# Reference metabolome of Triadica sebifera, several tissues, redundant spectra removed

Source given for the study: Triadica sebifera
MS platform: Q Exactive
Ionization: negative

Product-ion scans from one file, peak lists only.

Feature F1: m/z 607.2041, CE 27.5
m/e|height
107.0128|123
123.0078|142
125.0235|471
139.0028|61
140.0107|78
151.0029|121
155.0706|81
168.0058|91
169.0136|710
289.0719|62
307.0825|1000
308.0861|83
349.0932|106
451.1249|349

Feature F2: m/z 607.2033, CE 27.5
m/e|height
59.0125|86
71.0126|77
107.0128|108
123.0077|268
125.0234|295
139.0028|93
140.0107|69
151.0028|129
168.0057|86
169.0134|310
403.1247|111
459.1873|143
533.1299|80
607.2031|1000

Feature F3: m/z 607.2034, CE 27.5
m/e|height
71.0490|112
107.0127|100
123.0077|300
125.0234|261
139.0029|91
151.0027|118
168.0056|98
169.0134|272
385.1140|126
402.1166|75
403.1242|135
459.1875|268
533.1295|96
607.2031|1000

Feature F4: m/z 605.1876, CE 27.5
m/e|height
107.0128|170
111.0077|83
123.0078|162
125.0234|604
139.0027|102
140.0106|99
151.0030|127
155.0701|90
168.0056|169
169.0134|988
307.0823|1000
349.0930|148
451.1244|345
605.1832|120

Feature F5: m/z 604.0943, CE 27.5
m/e|height
71.0126|64
107.0127|76
123.0076|105
125.0234|498
138.0188|71
150.0314|110
151.0025|71
165.0550|149
169.0134|695
195.0657|97
211.0242|62
313.0564|247
465.0675|1000
466.0707|110

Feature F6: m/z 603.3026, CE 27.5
m/e|height
59.0125|35
60.9917|45
87.0074|56
88.0029|78
88.9868|284
89.0232|1000

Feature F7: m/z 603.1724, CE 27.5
m/e|height
57.0333|132
125.0234|1000
151.0029|156
153.0187|116
161.0236|134
169.0134|176
175.0392|218
177.0187|242
178.9979|150
199.0397|119
285.0405|739
300.0276|114
303.0509|659
603.1708|431

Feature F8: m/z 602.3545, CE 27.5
m/e|height
59.0125|698
61.9871|70
71.0126|229
85.0284|76
89.0232|160
96.9588|60
101.0232|175
113.0233|80
171.1020|102
183.1378|86
211.1335|94
212.1364|56
228.1599|79
602.3550|1000

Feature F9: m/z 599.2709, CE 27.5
m/e|height
59.0125|604
71.0125|208
88.9868|406
89.0232|262
101.0231|151
123.0078|173
125.0234|264
169.0134|359
171.1019|239
209.1177|226
447.2594|234
539.2487|159
581.2589|119
599.2690|1000

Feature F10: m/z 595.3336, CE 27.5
m/e|height
59.0125|184
60.9918|153
61.9871|325
71.0126|137
85.0283|56
88.9868|1000
89.0232|208
101.0234|99
123.0080|67
125.0236|130
169.0136|140
179.1072|67
271.0246|238
300.0276|140

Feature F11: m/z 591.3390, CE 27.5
m/e|height
59.0125|399
61.9870|39
71.0126|194
73.0282|54
78.9579|73
85.0284|99
89.0232|47
101.0232|142
113.0234|67
169.0141|40
209.1181|57
369.2649|98
531.3179|1000
532.3203|128

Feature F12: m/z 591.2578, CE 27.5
m/e|height
59.0125|111
71.0126|63
78.9578|1000
83.0490|78
96.9685|81
152.9949|588
163.1121|56
209.1178|846
210.1215|47
227.1284|134
363.1217|421
381.1316|140
531.3179|91
591.2578|343

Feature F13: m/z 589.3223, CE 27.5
m/e|height
75.0074|1000

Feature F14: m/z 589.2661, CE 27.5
m/e|height
59.0125|145
61.9870|66
71.0126|66
107.0129|47
113.0233|32
123.0078|205
125.0234|204
139.0025|59
140.0107|49
141.0187|33
151.0028|117
168.0056|83
169.0134|247
589.2646|1000

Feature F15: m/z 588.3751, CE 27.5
m/e|height
59.0125|1000
71.0125|645
75.0076|105
89.0232|785
93.0334|157
101.0232|456
113.0233|233
119.0340|395
179.0552|133
225.2216|169
270.2434|119
408.3116|335
426.3208|125
588.3755|306

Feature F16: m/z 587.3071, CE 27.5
m/e|height
57.0332|90
59.0125|68
61.9869|58
83.0491|86
97.0647|116
111.0805|540
125.0962|956
173.0813|299
187.0971|789
247.1190|71
261.1346|98
417.2134|262
431.2298|163
587.3077|1000

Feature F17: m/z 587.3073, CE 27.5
m/e|height
59.0125|136
61.9871|84
71.0125|80
88.9868|140
123.0077|206
125.0234|239
151.0027|145
169.0135|270
227.0345|444
255.0298|580
256.0351|87
284.0327|350
285.0395|171
587.3063|1000

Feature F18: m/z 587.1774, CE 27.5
m/e|height
59.0126|138
61.9870|133
65.0020|138
89.0232|60
107.0127|190
125.0234|151
135.0442|626
150.0317|154
151.0028|1000
165.0549|194
169.0135|157
195.0659|96
287.0562|936
288.0597|79

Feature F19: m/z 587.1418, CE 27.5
m/e|height
59.0125|443
107.0128|103
119.0492|92
123.0077|94
123.0442|212
125.0234|1000
151.0028|159
167.0341|548
169.0134|809
273.0769|264
301.0345|96
313.0565|558
439.0881|590
587.1431|669

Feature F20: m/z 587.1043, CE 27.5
m/e|height
59.0125|112
61.9870|468
71.0126|79
107.0126|131
121.0285|196
123.0078|156
125.0234|885
151.0028|112
161.0237|85
167.0342|129
169.0134|1000
211.0242|104
417.0825|111
587.1005|804

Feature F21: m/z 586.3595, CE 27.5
m/e|height
59.0125|345
71.0125|259
85.0283|63
89.0232|158
96.9589|41
101.0233|145
113.0234|77
119.0338|50
167.1431|145
211.1333|95
229.1443|235
272.1868|170
434.2400|179
586.3600|1000

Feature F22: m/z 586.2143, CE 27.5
m/e|height
59.0125|47
61.9870|81
71.0125|33
107.0125|36
123.0078|103
125.0234|173
151.0027|91
169.0135|235
523.2184|1000
524.2216|166

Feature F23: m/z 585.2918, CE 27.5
m/e|height
59.0125|871
71.0125|142
155.0704|1000
161.0448|138
169.0135|122
225.1490|238
227.0344|403
255.0296|835
256.0339|122
283.0250|160
284.0325|811
285.0400|746
387.2020|166
429.0825|183

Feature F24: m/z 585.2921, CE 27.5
m/e|height
59.0125|1000
71.0126|106
101.0233|67
107.0127|75
125.0234|336
135.0442|171
151.0028|200
153.0548|127
161.0447|65
169.0134|261
300.0275|95
301.0351|176
313.0567|173
439.0883|176

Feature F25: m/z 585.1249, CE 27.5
m/e|height
59.0125|134
107.0127|250
119.0492|207
123.0077|131
125.0234|997
151.0027|579
169.0134|826
271.0628|206
285.0397|123
300.0275|145
301.0352|678
313.0566|680
439.0880|651
585.1279|1000

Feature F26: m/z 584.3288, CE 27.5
m/e|height
59.0125|37
61.9870|1000
151.0028|32
227.0344|59
228.0382|44
255.0296|73
256.0334|59
284.0324|48
285.0378|71
286.0432|32
301.0345|58

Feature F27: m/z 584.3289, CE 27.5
m/e|height
59.0125|48
61.9870|1000
125.0234|38
151.0026|33
169.0135|43
227.0344|55
228.0374|37
255.0297|63
256.0339|47
284.0328|48
285.0376|72
301.0345|80

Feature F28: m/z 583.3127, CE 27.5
m/e|height
59.0125|1000
61.9871|74
71.0126|293
73.0282|99
85.0283|124
89.0231|51
101.0232|203
113.0234|139
125.0234|70
161.0447|376
169.0137|52
331.2275|176
361.2386|59
523.2910|253

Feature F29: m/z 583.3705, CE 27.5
m/e|height
59.0125|362
61.9871|534
71.0126|124
73.0283|74
101.0234|80
125.0235|151
155.0705|141
169.0135|156
227.0345|789
255.0297|1000
256.0350|137
284.0326|729
285.0398|425
523.3480|223

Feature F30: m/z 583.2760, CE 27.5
m/e|height
59.0125|865
61.9870|158
71.0126|125
83.0490|73
101.0232|119
113.0234|82
121.0649|58
139.0755|100
155.0705|1000
161.0447|53
161.0599|107
197.0812|136
209.0813|66
285.0407|54

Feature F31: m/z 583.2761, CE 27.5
m/e|height
59.0125|637
61.9870|176
71.0126|136
101.0232|103
125.0234|252
155.0705|673
169.0135|338
197.0809|92
229.0500|120
255.0298|101
284.0326|104
285.0405|1000
286.0438|98
297.0617|147

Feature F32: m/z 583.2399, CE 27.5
m/e|height
59.0125|1000
61.9871|123
71.0126|189
85.0281|65
89.0232|64
96.9589|177
101.0232|116
113.0233|90
150.0317|92
155.0706|403
161.0446|149
165.0549|107
169.0133|83
361.2381|62

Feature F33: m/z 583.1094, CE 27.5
m/e|height
59.0125|143
96.9588|96
123.0080|90
125.0234|256
151.0027|159
169.0134|402
243.0298|107
255.0298|304
271.0244|555
300.0274|1000
301.0334|334
313.0564|119
463.0879|214
583.1109|761

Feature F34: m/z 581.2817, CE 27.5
m/e|height
59.0125|804
71.0125|683
73.0282|186
83.0126|113
85.0283|291
89.0232|152
99.0075|75
101.0232|392
113.0233|295
131.0340|283
161.0446|387
389.2184|1000
390.2218|101
521.2603|314

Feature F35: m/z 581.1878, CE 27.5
m/e|height
59.0126|368
107.0128|147
123.0078|90
125.0234|777
169.0134|1000
187.1124|87
205.1225|56
223.1336|192
267.1239|209
339.1444|60
369.1551|227
429.1765|513
430.1796|54
581.1863|248

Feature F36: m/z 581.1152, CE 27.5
m/e|height
59.0125|459
61.9871|201
71.0128|99
88.9868|101
96.9591|100
147.0077|141
175.0028|141
176.0101|134
202.9977|237
235.0256|207
246.9877|258
279.0147|1000
280.0175|88
491.1179|215

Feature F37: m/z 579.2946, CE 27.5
m/e|height
59.0125|589
61.9870|1000
71.0127|259
78.9577|613
125.0235|206
169.0128|176
171.0049|134
236.9432|151
300.0270|145
472.9707|128

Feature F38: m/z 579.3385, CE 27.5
m/e|height
59.0125|1000
61.9870|129
71.0125|299
72.9917|39
73.0282|85
83.0125|55
85.0282|122
89.0231|100
101.0231|237
113.0232|160
161.0448|198
255.0292|41
519.3179|314
520.3209|51

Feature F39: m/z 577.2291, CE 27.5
m/e|height
59.0125|187
71.0125|166
85.0282|74
89.0232|88
101.0233|151
113.0234|62
134.0363|462
160.0156|239
161.0237|112
175.0392|226
193.0499|191
401.1815|1000
402.1848|110
577.2295|570

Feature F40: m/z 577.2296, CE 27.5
m/e|height
59.0125|245
71.0125|215
85.0283|104
89.0232|106
101.0233|197
113.0233|89
134.0364|465
160.0158|299
161.0236|112
175.0394|232
193.0500|170
401.1818|1000
402.1852|116
577.2296|739

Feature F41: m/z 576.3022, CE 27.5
m/e|height
59.0125|41
61.9870|1000
79.9560|40
80.9639|233
94.9796|57
164.9857|33
225.0070|43
277.2174|54
278.2207|84
279.2235|59

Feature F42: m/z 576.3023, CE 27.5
m/e|height
61.9870|1000
278.2210|36

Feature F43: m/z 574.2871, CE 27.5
m/e|height
61.9870|1000

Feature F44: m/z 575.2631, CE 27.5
m/e|height
59.0126|133
61.9870|228
78.9578|1000
83.0490|57
96.9684|72
152.9949|642
209.1177|570
211.1334|482
227.1284|103
347.1272|137
363.1215|300
365.1374|67
381.1307|64
575.2625|294

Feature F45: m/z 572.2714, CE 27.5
m/e|height
59.0125|50
61.9870|1000

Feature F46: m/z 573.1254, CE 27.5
m/e|height
59.0125|126
71.0126|76
107.0128|187
123.0078|199
125.0234|584
139.0027|86
140.0108|69
151.0028|146
168.0056|89
169.0135|652
351.2174|101
421.1141|479
422.1173|55
573.1248|1000

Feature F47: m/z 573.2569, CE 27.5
m/e|height
59.0125|786
71.0126|222
89.0233|128
101.0233|131
151.0029|287
169.0134|141
187.1123|173
223.1334|222
267.1244|189
271.0619|252
272.0644|280
273.0670|205
323.1349|185
573.2535|1000

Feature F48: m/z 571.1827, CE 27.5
m/e|height
59.0125|92
61.9871|265
65.0020|85
83.0126|55
87.0439|271
93.0334|74
107.0128|158
119.0492|324
125.0234|113
151.0028|452
169.0135|129
177.0188|57
271.0613|1000
272.0648|79

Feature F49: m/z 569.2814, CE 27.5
m/e|height
59.0125|154
61.9871|65
71.0125|77
87.0439|1000
101.0232|50
107.0127|46
125.0234|176
131.0339|62
151.0029|71
169.0134|245
255.0660|299
269.0090|53
313.0565|217
377.2176|161

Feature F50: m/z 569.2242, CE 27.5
m/e|height
59.0125|1000
71.0125|792
89.0232|859
96.9589|569
101.0232|394
113.0233|290
119.0339|345
123.0077|458
125.0234|526
151.0028|200
165.0184|208
166.0626|285
169.0134|597
417.1399|619

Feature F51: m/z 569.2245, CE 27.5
m/e|height
59.0126|185
71.0126|208
85.0285|65
101.0232|122
107.0129|86
123.0078|189
125.0235|280
151.0027|121
167.1070|228
169.0136|331
285.0404|295
300.0282|85
417.2130|597
569.2217|1000

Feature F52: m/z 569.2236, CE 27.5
m/e|height
59.0125|1000
71.0126|665
89.0232|891
96.9589|265
101.0232|405
113.0232|286
119.0339|345
165.0185|335
166.0626|230
169.0134|239
177.0186|266
195.0656|222
207.0657|266
521.2027|224

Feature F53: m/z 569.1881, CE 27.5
m/e|height
59.0125|672
71.0126|443
89.0232|571
96.9590|247
101.0232|287
113.0234|199
119.0339|241
123.0077|231
125.0234|317
165.0186|188
166.0627|204
169.0135|352
417.1399|181
569.1882|1000

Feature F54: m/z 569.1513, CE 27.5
m/e|height
59.0125|300
71.0126|217
89.0232|275
101.0233|118
113.0235|93
116.9275|115
119.0339|99
123.0077|111
125.0234|193
162.0313|136
169.0134|192
177.0551|134
417.1403|1000
569.1507|527

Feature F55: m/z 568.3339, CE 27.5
m/e|height
59.0125|105
61.9870|1000
71.0125|37
87.0439|39

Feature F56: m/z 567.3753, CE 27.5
m/e|height
59.0125|1000
61.9871|493
71.0126|497
73.0283|172
85.0283|226
89.0231|143
101.0233|362
113.0234|183
125.0237|106
155.0704|119
161.0443|125
169.0139|134
507.3538|959
508.3583|154

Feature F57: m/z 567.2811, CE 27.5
m/e|height
59.0125|1000
61.9870|554
71.0125|175
85.0283|58
89.0232|120
101.0233|120
111.0805|35
113.0235|155
119.0338|82
139.0750|41
155.0705|654
161.0447|67
161.0600|53
197.0815|84

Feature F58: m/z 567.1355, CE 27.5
m/e|height
59.0125|63
71.0125|50
107.0128|85
111.0077|44
123.0078|186
125.0234|362
139.0029|67
140.0108|60
151.0027|114
168.0052|88
169.0134|473
415.1245|1000
416.1279|103
567.1353|501

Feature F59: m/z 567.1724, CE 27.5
m/e|height
59.0125|169
71.0126|149
101.0233|97
107.0128|74
123.0078|286
125.0234|244
139.0027|79
150.0315|106
151.0029|152
165.0548|113
168.0056|69
169.0135|289
195.0658|83
567.1727|1000

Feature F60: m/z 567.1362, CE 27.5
m/e|height
71.0125|73
96.9590|87
111.0077|85
123.0078|151
125.0234|302
139.0028|99
140.0106|123
151.0027|91
165.0551|69
168.0057|211
169.0134|382
415.1244|1000
416.1266|93
567.1353|695

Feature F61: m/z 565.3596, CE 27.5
m/e|height
59.0125|644
61.9870|254
71.0125|385
85.0283|158
89.0231|175
101.0232|351
113.0234|173
161.0445|139
227.0345|827
255.0297|1000
256.0352|150
284.0328|588
285.0395|169
505.3385|649

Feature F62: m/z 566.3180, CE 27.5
m/e|height
59.0125|39
61.9870|1000

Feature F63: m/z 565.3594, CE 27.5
m/e|height
59.0125|395
61.9870|83
71.0125|326
73.0281|163
83.0126|62
85.0283|153
89.0230|47
101.0233|302
113.0233|121
161.0443|127
343.2843|78
505.3386|1000
506.3410|117
521.1815|69

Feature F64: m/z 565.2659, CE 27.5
m/e|height
59.0125|145
61.9871|117
71.0126|74
123.0442|46
132.0208|228
134.0364|262
153.0185|59
153.0550|61
160.0158|958
161.0192|63
175.0393|1000
176.0427|61
193.0501|219
565.2661|953

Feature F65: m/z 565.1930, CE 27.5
m/e|height
59.0125|131
71.0126|117
82.9529|75
85.0283|75
108.0206|721
109.0285|364
125.0234|113
152.0106|809
153.0185|308
169.0135|173
265.0718|119
315.0725|240
521.2025|106
565.1921|1000

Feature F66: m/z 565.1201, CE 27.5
m/e|height
107.0128|109
123.0077|123
125.0234|665
134.0364|142
160.0159|189
169.0135|1000
175.0393|315
178.0264|120
193.0501|203
313.0566|476
489.1034|217
507.1143|961
508.1166|134
565.1191|518

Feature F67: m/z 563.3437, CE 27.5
m/e|height
59.0125|1000
61.9870|255
71.0126|639
73.0283|164
85.0283|263
89.0231|222
96.9587|164
101.0232|420
113.0233|263
125.0235|109
161.0446|258
169.0134|110
341.2696|407
503.3229|466

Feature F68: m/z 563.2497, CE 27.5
m/e|height
59.0126|124
61.9870|163
71.0125|79
89.0232|81
101.0232|55
125.0234|57
132.0207|227
134.0363|299
160.0157|991
161.0187|53
175.0392|1000
193.0500|325
208.9949|86
563.2494|903

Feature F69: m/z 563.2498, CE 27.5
m/e|height
59.0125|109
61.9870|163
71.0125|66
89.0232|50
132.0206|219
134.0363|273
149.0597|44
153.0912|46
160.0157|923
175.0392|1000
176.0429|52
193.0499|315
208.9948|58
563.2495|938

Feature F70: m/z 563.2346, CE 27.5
m/e|height
59.0125|402
71.0126|192
89.0232|254
101.0232|117
119.0340|90
151.0604|78
161.0964|162
187.1123|191
189.0916|129
205.1227|77
249.1128|106
300.9990|91
313.1136|110
563.2353|1000

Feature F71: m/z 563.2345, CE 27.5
m/e|height
59.0125|393
71.0125|219
89.0232|219
101.0232|108
119.0339|94
161.0964|134
187.1123|134
189.0915|100
255.0296|139
271.0246|248
300.0273|374
301.0345|185
313.1142|151
563.2339|1000

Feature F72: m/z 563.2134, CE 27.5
m/e|height
59.0125|1000
71.0127|52
101.0232|48

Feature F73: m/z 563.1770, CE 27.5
m/e|height
59.0126|420
61.9871|145
71.0126|270
89.0232|141
101.0234|186
107.0128|154
123.0076|465
125.0234|628
151.0028|265
169.0134|940
187.1125|154
285.0406|348
519.1868|1000
520.1913|139

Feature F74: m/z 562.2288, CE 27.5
m/e|height
59.0124|157
71.0125|115
109.0283|137
118.0287|99
123.0078|152
125.0234|263
137.0236|213
163.0030|122
169.0134|378
190.0140|235
522.2114|116
524.2238|139
535.2206|145
562.2304|1000

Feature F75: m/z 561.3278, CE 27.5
m/e|height
59.0125|1000
71.0125|143
89.0232|177
96.9589|163
101.0232|85
113.0232|33
131.0340|94
149.0446|109
191.0556|56
501.3067|31

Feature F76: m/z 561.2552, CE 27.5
m/e|height
59.0125|1000
71.0125|603
72.9918|59
73.0282|63
85.0282|74
89.0232|964
96.9589|164
101.0232|447
113.0233|103
119.0338|64
125.0232|56
131.0340|625
149.0446|738
191.0555|415

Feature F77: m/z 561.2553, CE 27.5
m/e|height
59.0125|1000
71.0126|613
73.0282|99
85.0281|112
89.0232|904
101.0232|406
113.0233|95
119.0342|63
131.0340|593
135.0442|193
149.0446|766
161.0235|145
191.0555|365
483.1865|63

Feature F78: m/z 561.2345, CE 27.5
m/e|height
59.0126|245
71.0126|134
132.0208|217
134.0364|406
160.0157|914
175.0393|1000
191.0707|93
193.0499|486
206.9974|112
235.0607|271
265.0713|111
295.0823|136
501.3036|98
561.2341|924

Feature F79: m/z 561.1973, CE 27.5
m/e|height
59.0125|317
61.9870|397
71.0126|136
89.0232|76
101.0233|103
132.0207|286
134.0364|160
160.0157|979
169.0137|80
175.0392|1000
176.0426|67
193.0499|184
255.0658|80
561.1969|545

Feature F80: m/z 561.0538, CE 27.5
m/e|height
96.9589|1000

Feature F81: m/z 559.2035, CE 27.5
m/e|height
59.0125|1000
71.0126|312
89.0232|197
99.0075|150
101.0232|208
161.0961|194
169.0133|164
187.1123|307
223.1338|288
267.1239|308
369.1544|267
429.1759|189
499.2923|198
559.1983|647

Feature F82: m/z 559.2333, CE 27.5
m/e|height
59.0125|1000
71.0126|460
85.0283|182
87.0076|235
89.0232|230
101.0234|279
113.0232|190
123.0077|248
125.0235|731
126.0268|161
151.0024|173
169.0133|720
309.1191|218
499.2880|228

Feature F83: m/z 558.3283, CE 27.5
m/e|height
59.0125|331
71.0125|232
85.0282|61
89.0232|185
101.0232|135
113.0232|96
119.0340|63
139.1118|262
183.1018|71
201.1125|88
226.1443|45
244.1552|211
406.2077|217
558.3279|1000

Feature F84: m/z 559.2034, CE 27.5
m/e|height
59.0125|194
71.0126|144
89.0231|118
101.0233|94
123.0078|69
125.0234|171
165.1281|55
169.0134|248
183.1386|83
211.0243|192
227.1285|287
271.0462|211
407.1921|195
559.2031|1000

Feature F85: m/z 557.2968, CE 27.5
m/e|height
59.0125|1000
71.0126|204
85.0283|39
89.0232|301
101.0232|129
113.0234|103
119.0339|138
125.0235|50
169.0133|56
179.0551|46
273.0404|67
479.2649|39

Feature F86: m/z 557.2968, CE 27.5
m/e|height
59.0125|1000
71.0126|204
85.0283|39
89.0232|301
101.0232|129
113.0234|103
119.0339|138
125.0235|50
169.0133|56
179.0551|46
273.0404|67
479.2649|39

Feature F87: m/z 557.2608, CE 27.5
m/e|height
59.0125|1000
61.9870|125
71.0126|308
73.0282|158
89.0232|224
101.0232|329
123.0077|123
125.0235|255
163.0603|374
169.0134|282
205.0712|126
211.0238|96
271.0461|127
335.2223|191

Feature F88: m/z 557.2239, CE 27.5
m/e|height
59.0125|190
71.0125|140
85.0282|54
89.0231|90
101.0232|116
113.0233|62
123.0077|114
125.0234|191
151.0027|59
169.0133|227
199.1334|156
335.2226|116
405.2131|241
557.2233|1000

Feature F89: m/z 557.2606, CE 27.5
m/e|height
59.0125|1000
61.9870|191
71.0126|350
73.0282|189
85.0282|136
89.0232|258
101.0232|415
103.0389|146
119.0340|116
125.0234|170
163.0604|569
169.0135|190
205.0712|160
335.2226|277

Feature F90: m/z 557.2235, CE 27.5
m/e|height
59.0125|180
71.0126|151
83.0125|113
95.0126|437
111.0077|279
123.0077|485
125.0236|172
139.0028|559
141.0184|109
166.9977|1000
169.0133|206
185.0086|183
539.2135|641
557.2233|770

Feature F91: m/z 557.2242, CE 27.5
m/e|height
59.0126|58
71.0126|44
96.9588|31
107.0126|69
123.0077|106
125.0234|263
139.0026|45
151.0027|55
168.0059|81
169.0134|383
211.0244|235
271.0459|249
300.9991|49
557.2239|1000
